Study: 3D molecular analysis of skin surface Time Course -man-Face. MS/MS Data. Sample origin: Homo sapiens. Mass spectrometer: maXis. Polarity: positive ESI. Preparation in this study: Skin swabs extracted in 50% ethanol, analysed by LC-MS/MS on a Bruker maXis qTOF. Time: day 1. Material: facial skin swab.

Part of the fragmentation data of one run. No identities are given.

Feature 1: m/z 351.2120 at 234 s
mz,intensity
351.212,100
349.190,26
349.163,19
322.933,34
311.168,23
311.003,32
290.982,20
289.145,25
275.129,24
265.149,20
235.102,19
216.267,20
211.094,25
180.998,18

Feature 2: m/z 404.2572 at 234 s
mz,intensity
388.245,91
387.234,89
383.195,89
356.160,79
348.116,85
287.179,83
245.134,100
237.093,85
221.114,74
211.109,85
194.116,74
160.042,89
139.032,83
132.986,91

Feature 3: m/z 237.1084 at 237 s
mz,intensity
237.109,100
235.166,17
235.128,15
208.997,13
195.120,7
193.084,8
188.029,9
177.001,9
161.134,7
158.971,9
151.148,9
144.128,11
111.077,8
110.072,10

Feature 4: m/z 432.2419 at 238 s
mz,intensity
432.240,100
386.244,36
375.196,35
286.127,41
258.110,38
247.170,36
243.936,35
215.103,38
213.114,40
209.112,38
204.078,37
172.048,37
161.018,48
85.902,38

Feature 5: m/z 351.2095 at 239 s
mz,intensity
349.194,100
349.119,58
335.047,60
333.166,58
330.111,68
275.089,75
237.105,87
185.093,77
170.883,60
147.116,74
135.041,77
135.004,72
133.094,98
127.079,75

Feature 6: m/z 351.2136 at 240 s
mz,intensity
351.213,100
349.190,8
325.355,14
323.115,11
321.129,7
311.150,3
304.175,3
249.051,12
237.105,12
222.878,9
217.151,8
192.109,15
155.016,8
144.061,9

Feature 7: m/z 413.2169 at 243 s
mz,intensity
413.212,100
411.247,54
411.181,35
386.166,38
368.144,40
355.252,35
323.112,38
291.094,41
285.229,38
247.067,40
223.128,31
123.112,31
123.088,34
122.068,40

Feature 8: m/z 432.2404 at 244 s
mz,intensity
432.238,100
430.223,49
414.242,27
373.721,28
313.218,23
312.227,26
309.016,29
281.050,27
249.790,29
198.067,23
155.106,41
139.107,25
119.080,26
82.934,24

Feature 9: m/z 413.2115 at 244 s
mz,intensity
413.214,100
411.259,13
397.202,17
393.242,10
325.209,13
300.124,14
253.119,14
241.094,10
227.124,10
223.069,11
167.064,24
151.077,17
141.081,12
117.067,12

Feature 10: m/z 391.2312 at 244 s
mz,intensity
373.221,100
373.113,50
355.217,73
344.885,50
245.134,47
231.117,78
218.077,72
217.142,45
203.123,44
175.055,43
149.029,43
144.064,56
126.828,48
105.037,42

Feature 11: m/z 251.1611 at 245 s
mz,intensity
251.161,100
249.140,15
237.020,14
235.072,19
230.124,20
222.125,17
220.748,13
220.092,18
218.038,22
208.922,22
198.064,17
191.115,12
173.128,19
130.994,15

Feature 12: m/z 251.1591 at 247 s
mz,intensity
251.162,100
249.148,20
237.081,12
236.153,11
235.844,9
230.118,23
229.144,11
201.055,10
195.103,13
158.074,9
151.114,11
143.062,14
115.960,13
95.089,15

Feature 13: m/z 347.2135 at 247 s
mz,intensity
332.222,65
327.174,54
320.847,81
318.861,54
317.119,74
309.156,94
291.199,100
273.184,76
258.080,67
220.987,67
216.112,85
208.138,61
185.096,87
129.016,81

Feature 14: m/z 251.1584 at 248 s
mz,intensity
251.159,100
234.151,15
231.094,22
221.102,20
220.080,18
213.109,15
212.963,14
208.129,14
190.950,18
188.018,14
184.982,19
181.062,14
174.913,20
125.092,15

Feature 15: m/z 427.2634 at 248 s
mz,intensity
427.263,100
415.731,30
411.251,36
410.254,42
408.249,32
407.313,28
391.239,36
385.235,31
381.032,32
309.215,36
301.076,32
236.992,32
162.009,33
147.099,28

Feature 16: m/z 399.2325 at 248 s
mz,intensity
399.233,100
396.262,52
354.821,40
315.102,56
278.825,41
276.050,40
264.271,36
248.163,38
244.060,40
225.104,37
211.140,63
171.073,35
129.056,51
125.092,44

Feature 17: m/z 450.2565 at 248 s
mz,intensity
450.261,98
448.727,53
447.211,48
417.278,45
413.263,45
405.055,47
307.119,45
283.159,57
243.122,54
173.120,52
164.923,57
155.108,100
146.075,54
119.084,47

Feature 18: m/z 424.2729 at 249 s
mz,intensity
424.278,86
422.162,75
413.247,86
359.228,84
281.968,100
277.110,73
267.116,75
260.188,90
255.242,76
249.067,96
236.159,100
207.134,76
177.115,75
151.035,94

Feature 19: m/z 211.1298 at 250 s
mz,intensity
211.132,100
209.124,17
209.109,17
209.082,23
197.043,15
193.153,11
175.105,8
135.120,19
127.955,16
125.982,23

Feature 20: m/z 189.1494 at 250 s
mz,intensity
171.127,43
149.963,35
147.106,29
145.104,41
144.939,18
143.105,100
125.099,50
123.077,36
105.895,27
105.104,27
101.058,35
97.100,36
77.944,40

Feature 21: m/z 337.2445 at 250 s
mz,intensity
337.243,100
335.223,35
335.196,30
303.166,32
299.128,49
279.227,35
277.176,33
239.979,37
235.184,34
227.127,38
209.875,29
202.092,41
179.110,39
151.077,45

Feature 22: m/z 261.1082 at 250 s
mz,intensity
261.107,100
234.117,66
230.079,49
225.062,55
223.134,51
223.092,54
220.023,65
219.006,70
218.009,54
217.953,51
175.015,68
148.107,7
110.074,59

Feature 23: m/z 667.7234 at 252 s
mz,intensity
645.617,86
580.306,75
340.141,75
323.147,88
280.039,72
279.118,72
249.095,79
237.111,89
234.087,81
206.994,84
206.104,100
191.068,84
190.060,79
162.063,91

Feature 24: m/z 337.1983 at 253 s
mz,intensity
337.198,100
335.218,23
335.182,38
335.153,21
328.940,19
317.179,33
285.074,25
281.918,29
273.866,22
269.117,38
266.736,18
223.137,31
220.931,33
161.091,25

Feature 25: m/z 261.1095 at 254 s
mz,intensity
261.110,100
238.951,8
205.122,7
201.106,6
195.117,9
183.031,6
144.119,3
143.994,4
137.058,8
134.939,6
129.056,7
128.059,7

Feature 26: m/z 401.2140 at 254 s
mz,intensity
397.206,61
385.908,62
383.200,66
383.152,72
361.117,100
337.229,54
300.145,75
255.121,56
245.147,57
171.099,79
153.085,62
125.099,75
97.102,62
87.889,52

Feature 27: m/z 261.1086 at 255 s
mz,intensity
261.109,100
259.128,6
252.866,5
245.162,7
229.141,6
229.090,14
215.168,6
215.124,9
197.115,10
197.085,6
179.103,7
151.070,6
146.113,5
88.120,6

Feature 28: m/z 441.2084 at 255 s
mz,intensity
441.209,100
426.246,11
417.295,9
403.218,11
401.346,12
391.137,11
380.081,9
378.747,10
311.143,12
243.069,10
184.077,15
179.009,10
171.140,11
132.101,9

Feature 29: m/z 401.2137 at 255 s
mz,intensity
384.197,62
383.202,100
346.210,56
341.177,58
333.148,68
288.154,61
273.099,56
271.113,68
240.106,77
227.127,80
178.078,77
158.097,75
121.043,62
82.057,58

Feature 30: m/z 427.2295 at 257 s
mz,intensity
427.231,100
425.704,16
425.277,18
424.218,15
415.130,16
413.224,18
394.233,19
375.261,16
293.206,15
245.072,19
220.922,15
213.109,17
153.094,20
151.114,15

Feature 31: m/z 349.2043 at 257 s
mz,intensity
347.262,74
347.216,94
347.172,100
329.157,96
322.121,77
298.172,100
297.194,92
297.159,87
287.121,66
241.146,68
222.122,87
167.134,87
135.078,68
116.875,96

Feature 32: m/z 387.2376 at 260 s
mz,intensity
387.239,100
385.263,50
369.259,48
344.150,49
275.205,46
245.097,68
245.044,48
242.093,54
227.131,82
215.028,50
200.024,56
195.142,52
195.109,51
157.874,60

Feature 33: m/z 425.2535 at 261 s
mz,intensity
408.209,59
372.725,59
355.218,73
324.841,61
315.246,58
285.078,53
275.125,55
266.170,59
249.805,61
245.134,67
241.026,64
209.078,55
182.027,58
175.131,100

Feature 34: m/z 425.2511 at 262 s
mz,intensity
425.257,100
423.230,32
411.372,38
406.333,43
405.215,44
391.184,35
369.225,32
367.212,36
292.124,32
279.161,34
270.896,40
181.057,35
173.116,48
123.048,36

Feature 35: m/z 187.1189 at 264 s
mz,intensity
187.118,100
185.112,33
175.155,22
164.122,36
163.938,30
163.854,10
163.117,51
145.126,15
145.105,49
143.999,49
135.057,40
130.010,36
127.092,34
112.065,36

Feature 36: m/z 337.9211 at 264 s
mz,intensity
337.922,69
336.269,49
336.196,22
336.159,100
335.970,86
335.186,54
329.793,32
281.744,32
257.249,73
229.180,47
210.052,68
136.126,31
135.004,63
115.056,78

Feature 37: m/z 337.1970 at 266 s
mz,intensity
337.198,100
335.227,23
334.803,23
322.239,20
305.249,27
300.963,20
299.163,18
298.142,21
275.975,29
273.135,17
264.242,24
264.022,30
209.078,19
165.087,24

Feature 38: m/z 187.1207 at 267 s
mz,intensity
187.119,100
183.033,42
172.087,28
171.031,18
154.130,43
146.063,44
143.989,46
126.984,43
125.101,28
116.003,51

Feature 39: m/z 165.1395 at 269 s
mz,intensity
153.062,33
139.152,9
138.128,72
138.032,26
134.088,14
124.990,31
121.101,41
112.114,36
111.116,100
103.952,51
94.069,43
77.101,13

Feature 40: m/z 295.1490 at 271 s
mz,intensity
295.150,100
293.171,24
293.104,5
275.258,14
275.162,15
261.184,12
257.249,8
239.129,10
237.108,11
219.221,4
82.117,13

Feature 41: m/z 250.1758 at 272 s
mz,intensity
246.970,70
233.162,65
233.120,91
231.206,54
216.939,9
206.153,69
187.152,70
175.116,63
157.030,61
137.058,100

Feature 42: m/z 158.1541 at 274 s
mz,intensity
158.154,100
137.282,5
129.167,54
116.976,24
101.373,6

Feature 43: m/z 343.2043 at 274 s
mz,intensity
343.203,100
341.260,21
323.230,20
316.124,23
311.122,20
293.207,24
284.272,18
232.230,20
206.130,18
155.101,20
135.043,26
127.023,19
125.986,33
125.099,26

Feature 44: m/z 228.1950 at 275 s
mz,intensity
223.063,54
212.179,89
197.118,47
194.145,57
193.157,100
193.121,48
175.148,98
175.111,63
155.108,51
133.101,53
119.083,48
113.098,69
110.104,60
109.102,70

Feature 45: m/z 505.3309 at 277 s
mz,intensity
505.337,100
490.352,12
489.361,12
473.293,15
427.204,12
393.277,13
343.191,12
328.767,12
325.079,16
210.075,15
199.872,12
184.071,14
165.801,15
165.084,13

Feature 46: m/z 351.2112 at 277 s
mz,intensity
351.216,100
349.272,19
349.205,87
349.078,23
349.052,19
301.917,23
295.286,34
279.221,25
225.839,26
216.923,20
210.115,25
167.067,32
137.065,22
127.153,25

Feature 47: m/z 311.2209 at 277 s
mz,intensity
309.190,38
309.167,57
309.128,100
295.217,31
293.199,33
265.240,39
257.198,54
240.106,34
219.036,40
143.086,39
141.088,39
109.037,38
107.051,35
105.073,57

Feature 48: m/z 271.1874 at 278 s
mz,intensity
271.186,100
255.160,18
251.116,18
230.230,17
228.091,18
227.136,18
209.121,16
192.060,22
191.112,18
181.132,24
167.105,18
158.966,20
117.075,22
109.104,24

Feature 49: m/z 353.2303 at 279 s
mz,intensity
353.230,100
351.279,49
351.212,82
323.831,35
295.187,41
253.145,49
239.169,36
214.926,48
193.120,39
180.070,32
176.948,39
124.006,36
117.069,36
114.001,36

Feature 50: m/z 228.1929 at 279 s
mz,intensity
228.195,100
213.176,20
211.172,21
210.190,20
199.951,19
193.158,52
175.148,32
167.095,24
165.166,18
152.146,19
151.116,20
129.117,18
109.102,18
95.050,17

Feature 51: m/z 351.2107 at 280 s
mz,intensity
349.242,72
349.200,48
349.164,51
331.193,46
318.140,48
316.269,52
315.116,62
293.844,56
243.129,80
239.132,49
212.099,84
161.069,41
133.027,100
91.051,75

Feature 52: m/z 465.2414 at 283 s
mz,intensity
465.247,100
462.775,50
426.900,29
409.332,35
407.273,36
403.207,32
373.190,34
364.921,31
346.236,54
291.139,45
248.242,35
247.180,29
224.004,56
168.878,53

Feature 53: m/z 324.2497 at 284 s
mz,intensity
324.249,100
322.286,10
322.140,8
297.119,10
285.268,27
284.272,15
278.151,14
275.080,15
262.269,5
227.241,13
210.121,10
178.091,13
177.160,14
165.020,10

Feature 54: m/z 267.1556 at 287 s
mz,intensity
267.154,100
265.152,19
251.204,27
250.145,13
246.904,39
229.210,33
219.215,18
200.043,8
147.121,25
125.061,44

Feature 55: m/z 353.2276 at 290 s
mz,intensity
353.230,100
351.227,8
351.200,8
346.810,6
336.228,9
335.220,8
313.045,7
221.011,6
219.838,10
157.977,7
151.026,7
139.114,8
106.932,9
101.063,7

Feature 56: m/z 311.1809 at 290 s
mz,intensity
311.184,100
309.131,10
293.207,9
291.712,8
290.161,11
277.213,7
277.186,9
269.869,11
263.021,8
256.117,10
233.153,8
178.176,7
177.073,7
141.111,9

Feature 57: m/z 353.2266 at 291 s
mz,intensity
353.228,100
351.168,30
337.210,23
335.182,32
315.112,23
306.666,24
306.269,26
295.282,25
290.249,21
243.043,38
167.110,29
159.059,22
110.070,26
109.099,23

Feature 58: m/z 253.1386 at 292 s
mz,intensity
253.141,100
251.097,27
233.138,12
219.092,9
219.036,17
215.127,31
196.178,15
190.920,18
187.021,25
171.876,18
170.997,18
163.111,23
131.891,9
130.901,13

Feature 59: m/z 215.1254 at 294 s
mz,intensity
197.023,100
195.137,52
181.159,43
105.057,54
97.130,41

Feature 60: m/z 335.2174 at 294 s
mz,intensity
332.317,62
316.274,59
313.208,100
307.304,60
279.241,55
277.203,69
233.077,64
214.920,52
175.862,88
139.128,69
137.052,74
123.079,98
119.078,69
113.838,55
